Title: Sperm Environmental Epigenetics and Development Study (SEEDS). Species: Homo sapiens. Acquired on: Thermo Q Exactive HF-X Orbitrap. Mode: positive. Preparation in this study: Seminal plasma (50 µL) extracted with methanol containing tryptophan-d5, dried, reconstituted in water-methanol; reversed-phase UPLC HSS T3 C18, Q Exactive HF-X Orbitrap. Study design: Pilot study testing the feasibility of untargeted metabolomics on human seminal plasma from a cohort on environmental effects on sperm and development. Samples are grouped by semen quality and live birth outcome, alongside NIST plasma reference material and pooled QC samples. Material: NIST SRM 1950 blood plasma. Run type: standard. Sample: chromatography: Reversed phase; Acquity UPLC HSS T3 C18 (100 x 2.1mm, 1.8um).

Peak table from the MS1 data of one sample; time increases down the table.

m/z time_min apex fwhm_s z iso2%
141.0897 15.58 3.4e5 80 - -
83.0604 15.60 1.2e7 11 - -
321.2399 15.60 6.6e6 6 - -
133.0347 15.60 5.3e6 13 - -
90.0914 15.60 4.0e6 12 - -
154.9558 15.60 3.3e6 11 - -
156.9562 15.60 2.9e6 11 - -
553.4596 15.60 2.2e6 10 1 -
100.1121 15.60 2.1e6 12 - -
153.0888 15.60 8.9e5 189 - -
172.9789 15.60 8.7e5 27 - -
311.2191 15.60 5.8e5 7 - -
193.0385 15.60 5.2e5 8 - -
186.9820 15.60 5.0e5 7 - -
211.0941 15.60 4.3e5 8 - -
227.1253 15.60 4.2e5 7 - -
177.0214 15.60 4.1e5 26 - -
225.1097 15.60 3.9e5 8 - -
375.2505 15.62 8.2e6 5 - -
261.2212 15.62 9.5e5 7 - -
425.1094 15.62 7.6e5 8 - -
161.1326 15.62 4.4e5 7 - -
184.0734 15.65 5.0e6 4 - -
467.3004 15.65 3.6e6 8 - -
292.6463 15.66 1.0e7 5 - -
276.6331 15.66 5.4e6 5 - -
291.6461 15.66 4.8e6 5 - -
308.6594 15.66 4.4e6 5 - -
301.6515 15.66 4.1e6 5 - -
283.6600 15.66 3.4e6 4 - -
98.9842 15.66 1.7e6 7 - -
291.1422 15.66 1.5e6 5 - -
368.4251 15.66 5.0e5 8 - -
484.7797 15.69 7.7e5 8 - -
544.3380 15.71 8.3e6 5 1 -
297.2399 15.71 4.0e6 4 - -
313.2736 15.71 2.0e6 4 - -
111.0442 15.71 5.8e5 15 - -
329.2686 15.73 6.3e6 4 - -
311.2572 15.73 4.3e6 8 - -
237.2213 15.73 4.3e6 4 - -
135.0327 15.73 6.6e5 13 - -
152.0058 15.73 3.7e5 13 - -
515.2984 15.75 3.7e6 9 1 -
140.0764 15.75 3.6e6 10 - -
429.2613 15.75 1.1e6 6 - -
201.0435 15.75 5.5e5 13 - -
149.0599 15.75 3.8e5 6 - -
170.0965 15.75 3.1e5 18 - -
859.5764 15.78 6.6e6 9 - -
436.3270 15.78 5.8e6 7 - -
97.0285 15.78 5.4e6 9 - -
239.2369 15.78 3.4e6 9 - -
407.2770 15.78 3.2e6 6 - -
271.2630 15.78 3.1e6 9 - -
521.2260 15.78 3.1e6 6 1 40
107.0492 15.78 2.6e6 10 - -
487.3395 15.78 2.3e6 6 - -
127.0391 15.78 2.2e6 6 - -
110.3186 15.78 1.6e6 10 - -
503.2529 15.78 1.4e6 7 - -
85.0285 15.78 1.3e6 9 - -
519.2249 15.78 1.2e6 10 - -
457.2564 15.78 9.4e5 7 - -
367.2826 15.78 9.1e5 8 - -
109.0285 15.78 8.9e5 10 - -
245.1404 15.78 8.6e5 10 - -
145.0497 15.78 7.7e5 14 - -
99.0438 15.78 6.5e5 8 - -
199.1806 15.78 4.8e5 323 - -
176.9847 15.78 4.2e5 13 - -
176.9745 15.78 4.1e5 14 - -
756.8694 15.78 3.9e5 6 - -
187.0942 15.78 3.7e5 13 - -
104.0707 15.78 3.6e5 25 - -
164.9904 15.78 3.3e5 11 - -
150.9690 15.80 4.3e5 13 - -
88.9684 15.80 3.6e5 11 - -
356.2067 15.80 3.0e5 13 - -
119.9869 15.80 2.9e5 13 - -
273.1672 15.83 6.5e5 26 - -
164.9805 15.83 4.0e5 13 - -
111.0207 15.83 3.8e5 154 - -
377.2661 15.85 1.1e7 4 - -
290.6385 15.85 1.0e7 5 - -
130.5866 15.85 8.1e6 4 - -
288.1424 15.85 5.8e6 7 - -
498.7879 15.85 5.7e6 5 - -
130.5882 15.85 4.9e6 4 - -
355.2838 15.85 4.9e6 5 - -
184.0734 15.85 3.5e6 5 - -
485.2639 15.85 3.4e6 4 - -
290.1398 15.85 3.4e6 8 - -
240.0995 15.85 2.7e6 7 - -
130.8375 15.85 2.1e6 4 - -
475.4149 15.85 3.7e5 11 - -
339.2505 15.87 1.2e7 4 - -
451.3055 15.87 9.7e6 6 1 -
433.2947 15.87 2.0e6 8 - -
475.3053 15.87 1.4e6 10 1 -
239.1253 15.87 3.7e5 10 - -
153.9772 15.87 3.2e5 14 - -
491.2981 15.89 1.1e7 11 1 -
152.0084 15.89 5.1e5 23 - -
195.9778 15.89 4.9e5 13 - -
183.0271 15.89 4.0e5 25 - -
213.0065 15.89 4.0e5 10 - -
85.0648 15.89 3.9e5 10 - -
74.0682 15.94 7.4e5 102 - -
361.2735 15.97 1.0e7 7 1 -
269.2262 15.97 7.9e6 8 - -
91.0543 15.97 6.1e6 6 - -
109.1013 15.97 3.3e6 6 - -
105.0700 15.97 3.1e6 5 - -
121.1013 15.97 2.9e6 5 - -
175.1482 15.97 2.7e6 7 - -
161.1325 15.97 2.6e6 4 - -
81.0699 15.97 2.5e6 5 - -
133.1013 15.97 1.9e6 5 - -
147.1169 15.97 1.8e6 4 - -
163.1482 15.97 1.7e6 4 - -
135.1169 15.97 1.7e6 5 - -
107.0856 15.97 1.5e6 6 - -
93.0700 15.97 1.4e6 9 - -
109.0649 15.97 1.2e6 6 - -
111.0805 15.97 5.8e5 19 - -
125.0962 15.97 5.6e5 15 - -
186.9910 15.97 4.5e5 49 - -
411.2039 15.99 8.2e6 4 - -
532.3378 15.99 7.2e6 5 1 -
409.2035 15.99 6.8e6 4 - -
95.0856 15.99 4.5e6 5 - -
652.5157 15.99 3.6e6 4 - -
119.0857 15.99 2.1e6 6 - -
265.2525 15.99 2.1e6 16 - -
94.0414 15.99 2.0e6 6 - -
123.1169 15.99 2.0e6 9 - -
149.1326 15.99 1.5e6 5 - -
97.0649 15.99 8.0e5 12 - -
393.2998 15.99 7.7e5 13 - -
247.2420 15.99 7.5e5 12 - -
414.2698 15.99 4.5e5 18 - -
409.2948 16.01 9.6e6 8 1 -
391.2842 16.01 4.6e6 8 1 -
137.0962 16.01 1.7e6 4 - -
161.0961 16.01 1.6e6 5 - -
373.2736 16.01 1.5e6 5 - -
337.2348 16.01 9.9e5 11 - -
309.2761 16.01 8.4e5 16 - -
161.1285 16.01 5.7e5 26 - -
100.0838 16.01 4.5e5 33 - -
335.1513 16.03 1.1e7 4 - -
505.3463 16.03 4.0e6 5 - -
415.2818 16.03 2.7e6 11 1 -
441.3197 16.03 8.5e5 8 - -
153.0523 16.03 4.6e5 25 - -
109.0762 16.03 3.3e5 14 - -
365.2661 16.05 4.6e6 5 - -
378.3341 16.05 3.2e6 4 - -
297.2786 16.05 2.8e6 8 - -
517.3139 16.05 2.5e6 10 - -
338.3415 16.05 1.8e6 4 - -
461.3239 16.05 1.4e6 7 - -
477.3210 16.05 1.0e6 8 - -
533.3817 16.05 7.7e5 17 - -
239.0890 16.05 5.7e5 25 - -
170.0965 16.05 3.5e5 7 - -
455.2980 16.07 3.3e6 6 - -
489.3553 16.07 2.7e6 14 1 -
311.2554 16.07 2.3e6 6 - -
553.4595 16.07 2.2e6 12 1 -
305.2452 16.07 1.6e6 19 - -
223.1692 16.07 1.0e6 12 - -
166.9812 16.07 5.9e5 54 - -
150.9690 16.07 4.4e5 8 - -
209.1148 16.07 4.3e5 19 - -
153.9772 16.07 4.3e5 16 - -
176.9847 16.07 4.3e5 8 - -
139.0699 16.07 4.0e5 7 - -
195.0629 16.07 3.5e5 7 - -
403.2818 16.10 8.7e6 6 - -
335.2554 16.10 6.2e6 6 - -
156.9562 16.10 3.6e6 19 - -
399.3082 16.10 8.8e5 14 - -
321.2398 16.10 7.7e5 20 - -
457.2561 16.10 7.6e5 6 - -
125.9804 16.10 6.1e5 25 - -
160.9488 16.10 5.1e5 25 - -
143.0680 16.10 5.0e5 13 - -
161.0241 16.10 3.6e5 6 - -
184.0734 16.12 6.4e6 9 - -
536.3716 16.12 1.8e6 9 - -
453.3202 16.12 1.3e6 7 - -
237.1096 16.12 4.0e5 7 - -
475.3396 16.14 1.2e6 12 - -
197.1149 16.14 4.5e5 12 - -
215.0526 16.14 4.1e5 13 - -
494.3606 16.17 4.0e6 7 - -
530.3584 16.17 3.9e6 7 1 -
316.2840 16.17 6.9e5 18 - -
